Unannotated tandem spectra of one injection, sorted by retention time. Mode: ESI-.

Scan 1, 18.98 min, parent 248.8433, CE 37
{98.949, 999}
{248.843, 154}
{126.905, 108}
{112.985, 59}

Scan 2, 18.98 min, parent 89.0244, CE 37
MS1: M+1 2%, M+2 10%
{89.025, 999}
{72.078, 81}
{65.075, 64}

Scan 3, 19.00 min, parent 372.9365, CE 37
{126.905, 999}
{71.278, 105}
{110.304, 19}
{71.177, 18}
{56.138, 15}

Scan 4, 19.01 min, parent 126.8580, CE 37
{126.905, 999}

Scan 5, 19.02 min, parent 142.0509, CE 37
{114.056, 999}
{97.945, 596}
{82.088, 576}

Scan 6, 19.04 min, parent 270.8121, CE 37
{126.905, 999}
{248.735, 18}
{270.813, 18}
{221.775, 16}

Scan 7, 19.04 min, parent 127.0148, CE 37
{126.905, 999}
{127.048, 6}

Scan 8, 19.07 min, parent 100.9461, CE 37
{100.946, 999}
{84.951, 44}

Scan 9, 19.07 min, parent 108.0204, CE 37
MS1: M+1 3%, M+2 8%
{71.221, 999}
{71.225, 413}
{56.350, 249}
{71.312, 222}
{93.022, 218}
{91.688, 217}
{95.591, 212}
{80.045, 210}
{59.643, 199}
{60.286, 188}

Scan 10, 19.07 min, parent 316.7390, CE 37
{316.740, 999}
{112.986, 593}
{126.905, 300}
{293.741, 45}

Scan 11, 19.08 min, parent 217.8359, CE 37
{217.836, 999}
{126.905, 567}
{170.190, 51}
{78.950, 47}

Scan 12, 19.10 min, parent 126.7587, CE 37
{126.905, 999}
{127.047, 6}

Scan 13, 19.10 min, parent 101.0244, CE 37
{84.951, 999}

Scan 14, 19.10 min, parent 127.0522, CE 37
{126.905, 999}
{127.051, 11}

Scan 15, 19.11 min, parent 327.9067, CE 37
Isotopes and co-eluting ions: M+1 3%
{126.905, 999}

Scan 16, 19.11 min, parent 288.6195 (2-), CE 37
{288.620, 999}
{96.960, 117}
{79.957, 109}
{57.223, 68}
{146.120, 65}
{66.011, 64}
{420.094, 62}
{69.860, 61}
{84.885, 59}
{90.288, 58}
{159.105, 56}
{160.212, 56}
{50.799, 55}
{103.292, 52}
{71.272, 50}
{70.396, 48}

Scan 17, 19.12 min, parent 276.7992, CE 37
{126.905, 999}
{276.799, 807}

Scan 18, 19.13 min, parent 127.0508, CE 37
{126.905, 999}
{127.051, 7}

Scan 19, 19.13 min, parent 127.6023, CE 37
{85.132, 999}

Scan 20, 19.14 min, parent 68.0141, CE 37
{68.014, 999}
{50.003, 797}
{62.833, 31}
{58.709, 26}

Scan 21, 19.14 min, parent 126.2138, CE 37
{126.213, 999}
{52.381, 192}
{57.185, 190}
{77.412, 168}

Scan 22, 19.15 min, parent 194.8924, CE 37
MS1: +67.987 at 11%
{126.905, 999}
{194.892, 41}

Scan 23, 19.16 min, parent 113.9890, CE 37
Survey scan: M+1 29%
{75.418, 999}
{62.005, 930}

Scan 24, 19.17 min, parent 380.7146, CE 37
{126.905, 999}
{380.715, 123}

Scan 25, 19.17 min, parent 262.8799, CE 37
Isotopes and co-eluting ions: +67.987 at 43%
{126.905, 999}
{194.892, 194}
{72.693, 74}
{255.298, 47}
{59.726, 44}
{108.403, 44}
{100.253, 41}
{66.852, 38}

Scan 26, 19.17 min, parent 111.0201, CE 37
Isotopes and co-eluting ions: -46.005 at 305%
{111.020, 999}
{64.019, 810}
{84.146, 797}
{61.464, 722}
{53.889, 684}

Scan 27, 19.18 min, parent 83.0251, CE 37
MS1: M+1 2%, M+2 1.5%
{83.025, 999}
{72.348, 32}
{72.345, 31}
{67.268, 24}
{60.979, 22}

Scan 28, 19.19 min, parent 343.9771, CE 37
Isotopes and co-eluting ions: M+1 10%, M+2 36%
{98.949, 999}
{341.461, 162}
{130.661, 140}
{103.638, 139}
{75.204, 135}
{85.655, 132}
{53.218, 126}
{54.965, 125}

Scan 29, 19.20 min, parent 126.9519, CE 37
{126.905, 999}

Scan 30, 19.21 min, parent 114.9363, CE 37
{114.936, 999}
{71.186, 156}
{71.190, 123}
{97.383, 63}
{56.785, 46}
{64.992, 45}
{60.477, 44}
{108.254, 42}
{70.772, 40}
{58.885, 38}

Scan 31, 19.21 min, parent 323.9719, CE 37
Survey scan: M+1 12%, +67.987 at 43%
{126.905, 999}
{121.110, 45}
{162.479, 43}
{148.372, 41}

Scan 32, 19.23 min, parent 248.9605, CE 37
{98.949, 999}
{126.905, 98}
{112.986, 97}

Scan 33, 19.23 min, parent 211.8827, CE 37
{126.905, 999}
{72.556, 35}
{84.499, 30}
{93.725, 29}
{113.461, 29}
{75.934, 27}
{98.725, 26}
{68.256, 25}
{68.817, 24}

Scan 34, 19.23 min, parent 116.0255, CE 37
{73.029, 999}
{90.010, 298}
{97.732, 85}
{69.520, 79}

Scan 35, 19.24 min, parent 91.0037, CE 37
{72.551, 999}
{86.562, 793}
{54.260, 772}
{67.230, 724}

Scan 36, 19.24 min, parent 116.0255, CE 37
{73.030, 999}
{90.010, 289}
{101.870, 145}
{56.050, 133}

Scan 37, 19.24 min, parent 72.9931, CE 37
{72.993, 999}
{61.422, 382}

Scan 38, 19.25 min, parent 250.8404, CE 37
{100.946, 999}
{250.840, 138}
{126.905, 115}

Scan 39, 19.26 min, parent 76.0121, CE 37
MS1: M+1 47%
{76.012, 999}
{65.616, 105}
{60.380, 98}
{50.515, 83}

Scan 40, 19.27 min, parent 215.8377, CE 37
{215.838, 999}
{126.905, 494}
{71.258, 87}
{71.254, 32}
{104.134, 26}
{68.505, 24}
{97.510, 24}
{52.233, 22}
{81.159, 21}
{141.754, 21}
{162.245, 20}

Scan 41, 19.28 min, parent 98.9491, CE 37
{98.949, 999}
{82.954, 45}

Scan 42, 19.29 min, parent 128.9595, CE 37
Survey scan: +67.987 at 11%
{72.575, 999}
{85.757, 561}
{127.009, 510}
{124.272, 509}
{75.278, 507}
{97.691, 495}
{53.494, 486}
{104.554, 485}
{78.754, 470}

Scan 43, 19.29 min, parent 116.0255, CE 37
{116.026, 999}
{89.015, 863}
{90.945, 71}

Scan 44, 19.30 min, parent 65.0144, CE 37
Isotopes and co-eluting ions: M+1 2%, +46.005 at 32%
{65.015, 999}
{62.899, 7}

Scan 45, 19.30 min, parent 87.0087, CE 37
{72.355, 999}
{55.416, 528}

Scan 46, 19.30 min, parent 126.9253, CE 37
{126.905, 999}

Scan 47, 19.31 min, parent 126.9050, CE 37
{126.905, 999}

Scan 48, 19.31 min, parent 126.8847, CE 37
{126.905, 999}

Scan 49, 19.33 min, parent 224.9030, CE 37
{126.905, 999}
{71.701, 50}
{224.905, 16}
{54.114, 12}
{68.311, 12}
{102.446, 11}
{122.598, 11}
{137.037, 10}

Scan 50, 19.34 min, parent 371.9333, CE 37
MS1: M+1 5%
{126.905, 999}

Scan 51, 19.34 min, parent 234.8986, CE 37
{126.905, 999}
{85.004, 334}
{80.100, 74}
{167.208, 71}

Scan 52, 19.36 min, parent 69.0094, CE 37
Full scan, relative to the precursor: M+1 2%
{69.009, 999}
{61.245, 43}
{64.532, 38}
{66.381, 35}

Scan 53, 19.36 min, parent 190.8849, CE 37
{190.885, 999}
{174.890, 424}
{54.236, 35}
{159.307, 34}
{91.182, 33}
{80.699, 33}
{72.663, 31}
{52.587, 30}
{54.891, 28}

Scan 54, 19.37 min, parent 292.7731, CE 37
{126.905, 999}
{292.774, 308}

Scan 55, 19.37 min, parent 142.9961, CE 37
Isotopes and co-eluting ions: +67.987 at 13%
{75.009, 999}
{96.015, 101}
{54.014, 70}

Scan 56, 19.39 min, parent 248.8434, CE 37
{98.949, 999}
{248.843, 180}
{126.905, 108}
{112.986, 70}

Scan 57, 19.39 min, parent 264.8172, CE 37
{98.949, 999}
{126.905, 700}
{72.578, 41}
{180.339, 31}
{92.952, 31}
{209.470, 31}

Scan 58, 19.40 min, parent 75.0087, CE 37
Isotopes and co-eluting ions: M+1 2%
{75.009, 999}
{72.993, 75}

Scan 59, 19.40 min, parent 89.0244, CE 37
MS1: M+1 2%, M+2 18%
{89.024, 999}
{72.074, 129}
{72.077, 90}
{82.504, 79}
{54.702, 76}
{57.298, 74}
{60.205, 71}

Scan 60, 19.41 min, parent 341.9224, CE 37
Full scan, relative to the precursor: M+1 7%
{126.905, 999}
{70.986, 138}
{66.270, 22}
{75.668, 21}
{84.379, 20}
{114.779, 20}
{60.589, 18}
{55.251, 18}
{70.670, 18}
{85.873, 17}

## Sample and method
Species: Mus musculus
Mass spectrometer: Thermo Q Exactive Plus Orbitrap
Treatment: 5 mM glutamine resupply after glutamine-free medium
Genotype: GLS2 knockout
Material: primary hepatocytes
Time: 60 min after glutamine
Run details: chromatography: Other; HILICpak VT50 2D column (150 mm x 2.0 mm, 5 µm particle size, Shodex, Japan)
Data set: GLS2KO vs WT mouse hepatocytes
Accession: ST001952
